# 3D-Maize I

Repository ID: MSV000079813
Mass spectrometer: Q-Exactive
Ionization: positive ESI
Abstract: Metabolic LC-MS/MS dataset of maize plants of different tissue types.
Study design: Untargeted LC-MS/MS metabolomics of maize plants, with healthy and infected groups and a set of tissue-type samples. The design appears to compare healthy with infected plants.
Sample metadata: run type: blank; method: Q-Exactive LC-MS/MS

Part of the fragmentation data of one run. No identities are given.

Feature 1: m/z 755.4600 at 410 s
strong (>30%): 156.9635 184.0731 325.2113 453.2382 475.2183
medium (5-30%): 81.0710 87.0451 95.0868 109.1022 115.0770 117.0927 121.1022 124.0821 124.9389 133.0871 184.0603 195.0052 196.9978 326.2213 447.3484 454.2444 476.2327 585.4120 592.7419 599.5092 601.3992
weak (<5%): 81.0320 85.0776 85.1020 89.0607 97.1027 168.1086 455.2566

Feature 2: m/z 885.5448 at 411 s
strong (>30%): 547.2335 548.2371 607.2546
medium (5-30%): 117.0927 474.2134 475.2198 519.2401 579.2598 580.2715 606.2465 608.2589 885.5404
weak (<5%): 80.0555 81.0709 83.0866 87.0451 89.0606 95.0867 115.0771 279.2851 377.7614 446.2137 447.2260 473.1980 476.2183 490.2421 520.2493 533.2249 545.2248 546.2305 547.1539 549.2474 609.2691 641.9655 857.5662 858.5800

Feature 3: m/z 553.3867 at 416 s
strong (>30%): 199.1327 311.2942 313.1804
medium (5-30%): 95.0867 109.1028 314.1849
weak (<5%): 81.0708 83.0864 85.1022 89.0611 97.1018 109.0960 123.1185 133.1035 200.1375 235.8036 236.9822 262.8999 263.2010 312.3026 342.7065 469.3905 478.9492 485.3686 543.8572

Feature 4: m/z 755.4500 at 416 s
strong (>30%): 475.2185 755.4595
medium (5-30%): 102.9865 120.9973 124.9390 156.9637 184.0762 196.9984 325.2108 453.2398 476.2290
weak (<5%): 81.0714 83.0870 87.0452 89.0608 95.0862 97.1023 115.0766 117.0922 124.0815 190.1220 195.0055 255.2351 326.2193 454.2479 599.5071 716.8445

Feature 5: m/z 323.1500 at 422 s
strong (>30%): 323.1465
medium (5-30%): 251.1255
weak (<5%): 87.0452 95.0866 97.1027 109.1023 229.9722 241.2533 277.1808 287.2424 301.1579 305.2498

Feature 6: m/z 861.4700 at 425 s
strong (>30%): 605.2374 861.4744
medium (5-30%): 117.0921 270.9901 329.0332 583.2526 584.2662 606.2502
weak (<5%): 81.0710 87.0453 89.0610 95.0868 96.9873 101.0614 262.1445 265.2704 270.9638 291.7394 330.8903 359.8286 526.9344 588.4178 794.5839

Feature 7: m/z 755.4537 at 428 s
strong (>30%): 325.2113 475.2197 755.4576
medium (5-30%): 81.0710 95.0870 97.1026 109.1028 125.0977 156.9637 172.0989 184.0761 189.1147 196.9984 227.1277 326.2202 453.2354 476.2237 483.3692 551.5139
weak (<5%): 83.0866 85.1023 86.0976 87.0453 107.0862 117.0924 124.0814 124.9389 131.0712 137.1342 190.1212 195.0059 325.1760 467.3360 477.2341 496.3393 627.5484

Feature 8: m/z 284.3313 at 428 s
strong (>30%): 284.3309
medium (5-30%): 120.9874 148.9822
weak (<5%): 89.1053 90.9781 95.0869 109.1025 129.0860 182.0978 216.9714 217.0845 238.1250 251.2012 269.2509

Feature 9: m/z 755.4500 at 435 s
strong (>30%): 325.2109 755.4575
medium (5-30%): 81.0711 117.0923 156.9636 184.0760 196.9980 326.2197 453.2359 475.2191 476.2324
weak (<5%): 88.0130 89.0608 94.1317 95.0864 97.1023 102.0687 109.1026 124.9384 195.0051 325.1766 419.2028 477.2369 600.5195 738.5020

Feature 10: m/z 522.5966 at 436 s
strong (>30%): 522.5974
weak (<5%): 83.0869 85.1029 107.8828 109.1022 129.0433 156.9565 162.9214 227.1576 264.2715 270.3181 283.1801 298.3512 381.3363 427.9780 489.4726 495.8378

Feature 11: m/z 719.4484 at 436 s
strong (>30%): 81.0705 95.0870 120.9663 621.4846 622.4855
medium (5-30%): 83.0865 85.1022 89.0609 93.0710 109.1024 115.0768 117.0927 121.1022 123.1183 124.0822 161.1336 175.1346 283.2669 599.5154 600.5187 623.5117
weak (<5%): 79.0553 87.0453 97.1021 107.0867 133.1030 156.9648 208.0973 217.0108

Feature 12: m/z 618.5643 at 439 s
strong (>30%): 255.2317 283.2628
medium (5-30%): 89.0603 227.2035 241.2206 256.2356 269.2477 283.2339 284.2666
weak (<5%): 81.0709 85.1027 95.0868 97.1026 117.0920 133.0875 164.9212 255.2078 291.2344 303.7642 309.3289 500.1572 611.2867
